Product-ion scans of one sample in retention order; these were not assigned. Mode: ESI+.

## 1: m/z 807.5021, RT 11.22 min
strong (>30%): 337.105 493.386 494.390
medium (5-30%): 338.107 495.392
weak (<5%): 309.277 381.259

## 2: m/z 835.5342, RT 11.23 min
strong (>30%): 365.136 493.385
medium (5-30%): 366.140 494.391
weak (<5%): 309.274 367.143 382.265 495.390 765.561 832.692 833.702

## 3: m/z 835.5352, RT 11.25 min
strong (>30%): 365.135 493.387 494.390
medium (5-30%): 366.140 381.262
weak (<5%): 133.083 367.135 382.261 495.393 549.441 764.570 832.691 833.689

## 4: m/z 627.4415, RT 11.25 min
strong (>30%): 175.132 233.176 307.262 389.254 447.293 505.338 561.353 563.380 621.418 625.499
medium (5-30%): 108.087 115.073 117.071 117.092 157.102 157.125 186.123 215.148 228.818 273.186 291.217 331.217 332.213 371.233 380.241 387.239 390.244 445.278 467.304 493.385 506.334 564.382 574.386 619.405 620.413 624.515

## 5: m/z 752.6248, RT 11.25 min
strong (>30%): 227.200
medium (5-30%): 228.205 748.575 749.567 750.568 752.621
weak (<5%): 177.111 183.207 229.208 283.265 493.389

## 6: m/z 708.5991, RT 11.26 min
strong (>30%): 227.200 365.136
medium (5-30%): 228.204 366.136 708.597
weak (<5%): 100.113 133.090 151.074 185.084 221.143 229.205 247.203 262.250 263.253 307.188 317.207 327.203 337.101 349.014 366.228 367.143 705.514

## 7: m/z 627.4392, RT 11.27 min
strong (>30%): 117.092 157.124 175.132 186.122 233.175 291.215 307.262 313.200 331.204 389.248 447.290 505.332 563.378 621.421 625.498
medium (5-30%): 115.074 157.102 215.151 273.186 323.257 380.247 387.238 409.267 429.281 438.289 438.787 445.274 448.293 467.810 496.328 503.323 504.322 525.858 554.362 561.357 564.370

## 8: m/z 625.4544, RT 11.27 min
strong (>30%): 117.089 175.133 233.175 389.250 447.291 505.335 621.422
medium (5-30%): 99.080 157.120 186.122 197.114 273.181 277.215 291.216 302.205 313.198 325.194 349.271 351.220 367.267 371.235 380.241 387.233 390.249 425.310 438.279 438.788 445.276 448.301 467.305 495.812 503.315 506.334 561.355 563.370 623.470

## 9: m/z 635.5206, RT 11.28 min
strong (>30%): 633.502 635.519
medium (5-30%): 119.084 325.195 337.101 411.362 599.482 632.485
weak (<5%): 107.082 139.110 145.095 167.104 177.125 192.021 197.075 209.150 213.089 277.141 279.231 291.155 293.250 319.187 321.314 342.208 343.221 351.235 355.283 367.196 425.817 435.295 473.332 491.375 493.400 494.389 500.390 589.481

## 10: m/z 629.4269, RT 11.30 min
strong (>30%): 215.146 233.174 307.260 380.248 389.252 447.296 505.332 621.421 629.424
medium (5-30%): 115.077 117.090 157.118 175.132 244.160 273.185 291.212 308.266 313.202 323.258 351.226 390.248 409.262 409.766 438.287 448.292 467.301 496.333 503.322 506.338 525.838 563.378 619.399 622.437 626.498 627.457 627.513

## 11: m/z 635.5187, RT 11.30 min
strong (>30%): 635.521
medium (5-30%): 325.198 337.103 365.132 411.356 633.502
weak (<5%): 91.071 131.077 149.133 164.152 165.094 181.093 198.081 209.115 215.181 226.952 229.161 261.109 265.102 267.152 271.205 295.208 296.995 319.228 326.983 341.203 351.224 353.203 377.309 412.360 494.396 508.422 528.349 594.453 617.369 633.584

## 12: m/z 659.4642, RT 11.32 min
strong (>30%): 659.466
medium (5-30%): 227.197 231.062 233.076 656.501 657.457 657.511
weak (<5%): 89.057 90.974 95.090 107.082 133.108 210.122 215.144 221.073 226.953 229.191 290.255 295.898 307.255 317.217 339.198 343.222 345.210 359.181 359.218 373.190 378.273 380.752 386.269 397.391 401.227 404.240 458.379 483.368 577.455

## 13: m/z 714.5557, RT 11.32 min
strong (>30%): 714.557
medium (5-30%): 187.147 228.201 253.268 307.259 323.251 367.354 427.246 645.444 711.534 711.592 712.520
weak (<5%): 103.044 119.085 185.888 209.186 215.181 239.147 252.174 349.020 349.189 367.285 378.251 394.367 401.221 403.226 418.222 429.271 431.270 443.359 458.478 569.327 578.483 647.506 694.673 695.667

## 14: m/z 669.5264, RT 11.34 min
strong (>30%): 669.525
medium (5-30%): 227.198 228.204 323.257 325.199 326.201 365.134 383.217 387.252 667.500
weak (<5%): 97.101 105.034 124.085 135.083 171.098 176.070 229.209 259.246 311.194 315.161 317.886 329.210 330.249 359.188 359.214 366.141 385.230 389.225 411.238 505.317 545.338 548.441 599.458 621.430 666.531 667.440

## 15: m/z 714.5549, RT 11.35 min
strong (>30%): 714.555
medium (5-30%): 108.082 227.199 228.200 307.258 323.254 324.256 367.352 401.949 421.350 711.514 711.570
weak (<5%): 81.095 111.081 125.100 132.979 133.083 233.019 241.119 256.245 267.132 281.141 282.300 329.238 338.116 341.305 383.358 395.363 429.255 453.295 461.282 577.451 622.415 645.433 658.558 712.570

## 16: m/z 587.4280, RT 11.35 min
strong (>30%): 303.189 587.427
medium (5-30%): 95.055 121.104 133.094 163.112 164.040 167.106 172.977 218.085 220.086 230.987 239.179 241.205 251.130 257.118 273.139 285.811 301.152 301.175 302.184 303.240 304.206 308.259 317.181 324.271 329.208 330.206 333.203 368.343 389.294 505.338 549.445 584.418 585.444 585.557

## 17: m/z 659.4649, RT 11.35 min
strong (>30%): 659.466
medium (5-30%): 98.983 107.087 113.129 124.090 128.151 133.098 147.113 149.096 151.018 173.140 184.889 190.134 209.115 227.200 229.195 293.208 303.113 311.175 311.292 312.257 335.228 345.201 373.247 375.217 375.240 375.276 385.246 461.362 575.426 583.306 592.464 599.473 656.507 657.475 657.508

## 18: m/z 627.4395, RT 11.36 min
strong (>30%): 117.091 175.131 186.122 233.172 389.250 447.292 505.337 563.375 621.418 625.498
medium (5-30%): 115.075 157.121 215.146 244.166 273.184 291.216 302.205 307.264 313.196 323.254 331.210 342.217 351.222 380.248 409.264 438.285 438.789 448.292 467.312 487.326 496.323 503.317 506.338 561.360 564.377 622.419

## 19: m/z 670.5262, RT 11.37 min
strong (>30%): 670.528
medium (5-30%): 183.114 195.125 233.078 279.228 307.268 323.253 324.260 325.199 360.217 365.136 366.137 367.140 383.221 386.243 387.245 667.507 668.490
weak (<5%): 100.111 117.092 165.097 216.915 227.198 249.133 279.266 301.214 309.053 326.260 343.215 377.334 389.227 399.326 403.245 628.772 629.418 638.464

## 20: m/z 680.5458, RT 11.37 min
strong (>30%): 337.102 365.135
medium (5-30%): 151.114 338.101 361.232 366.138 677.529 678.518 680.551
weak (<5%): 147.112 223.130 243.098 244.098 261.147 267.149 279.162 282.173 362.238 367.138 379.246 677.607 678.479

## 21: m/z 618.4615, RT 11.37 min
strong (>30%): 227.199
medium (5-30%): 117.091 157.119 172.135 175.134 186.125 197.113 204.149 205.159 228.206 231.159 239.172 307.189 331.203 331.231 389.252 447.293 448.295 505.331 563.368 564.360 615.477
weak (<5%): 215.142 224.165 234.181 267.157 277.184 302.709 305.134 337.105 342.193 347.218 349.259 359.275 615.429

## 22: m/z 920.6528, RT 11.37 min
strong (>30%): 115.075 117.091 175.134 195.163 233.173 291.219 447.296 447.329 503.322 505.332 917.127 917.748 918.758
medium (5-30%): 159.142 176.133 193.138 215.169 226.955 231.152 273.194 289.198 323.243 337.108 349.257 389.254 395.290 440.327 444.823 563.385 679.470 737.514 738.805 791.583 906.674 916.620 918.959

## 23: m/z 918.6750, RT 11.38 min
strong (>30%): 115.076 117.094 157.120 175.134 233.176 291.213 349.258 737.491 795.543 915.164 915.768 916.625 916.738 917.129
medium (5-30%): 157.098 159.134 176.136 215.148 231.161 313.193 318.204 367.271 440.319 465.343 475.294 477.247 484.355 505.841 563.373 574.449 621.416 911.617 915.568 915.717 916.689 918.685

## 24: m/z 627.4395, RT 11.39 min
strong (>30%): 117.090 175.132 233.173 389.249 447.292 505.332 563.374 621.415 625.497
medium (5-30%): 115.075 157.120 186.122 197.114 215.145 234.178 244.165 273.186 291.213 302.207 313.196 380.243 409.262 429.281 438.283 438.784 445.277 448.295 467.307 487.322 496.328 503.310 506.339 561.356 564.378 619.400 622.419

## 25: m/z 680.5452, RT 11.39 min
strong (>30%): 337.103 365.135
medium (5-30%): 338.105 366.140 677.527 678.529 680.546
weak (<5%): 209.117 361.240 362.237 367.145

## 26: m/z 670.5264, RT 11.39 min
strong (>30%): 670.530
medium (5-30%): 226.948 307.262 323.257 325.198 343.216 365.136 383.224 387.253 388.255 667.509 668.496 668.552
weak (<5%): 109.099 133.063 193.193 199.145 227.207 229.150 233.122 237.213 245.130 280.244 284.265 326.202 357.200 361.189 370.221 379.330 385.234 387.186 426.300 445.804 599.478 629.094 654.478

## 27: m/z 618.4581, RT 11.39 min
strong (>30%): 227.199
medium (5-30%): 108.083 117.094 157.121 175.132 228.203 233.172 319.183 389.245 447.286 496.830 615.496
weak (<5%): 99.072 127.115 133.085 175.089 193.121 197.115 234.177 255.218 273.184 291.218 296.255 307.189 307.257 311.295 313.696 331.208 337.116 343.265 430.293 471.377 505.328 547.431 586.486 616.448

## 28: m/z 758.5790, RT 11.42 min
strong (>30%): 337.103 758.586
medium (5-30%): 124.085 161.116 184.072 207.106 221.138 227.200 229.205 247.198 255.231 277.171 279.234 294.143 305.251 312.238 316.091 323.259 324.200 333.947 365.141 367.370 411.368 412.369 421.221 429.265 445.231 475.309 511.873 539.416 625.490 691.493 692.585 722.822 755.513 756.556

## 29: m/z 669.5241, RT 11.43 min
strong (>30%): 669.526
medium (5-30%): 228.205 387.243
weak (<5%): 107.082 143.106 151.146 158.970 159.114 165.090 191.176 215.086 227.196 227.221 229.177 229.206 230.210 231.153 233.070 264.266 298.990 323.264 325.196 326.219 343.217 365.136 366.138 370.227 383.174 383.229 385.266 388.248 443.343 600.448 634.580 666.505 667.490

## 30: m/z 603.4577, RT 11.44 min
strong (>30%): 319.186
medium (5-30%): 149.092 165.049 193.112 202.077 219.128 222.882 227.183 265.105 266.058 269.138 271.210 277.141 283.269 289.183 291.155 297.230 301.169 317.184 319.234 320.191 321.232 322.238 343.211 345.229 365.136 383.309 395.370 399.316 399.348 503.355 529.420 601.448
weak (<5%): 318.177 355.259 600.477

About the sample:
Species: Homo sapiens
Mass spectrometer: maXis
Study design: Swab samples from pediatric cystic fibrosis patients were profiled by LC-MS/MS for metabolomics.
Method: maXis LC-MS/MS
Clinical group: pediatric cystic fibrosis
Project: Pediatric CF samples
Repository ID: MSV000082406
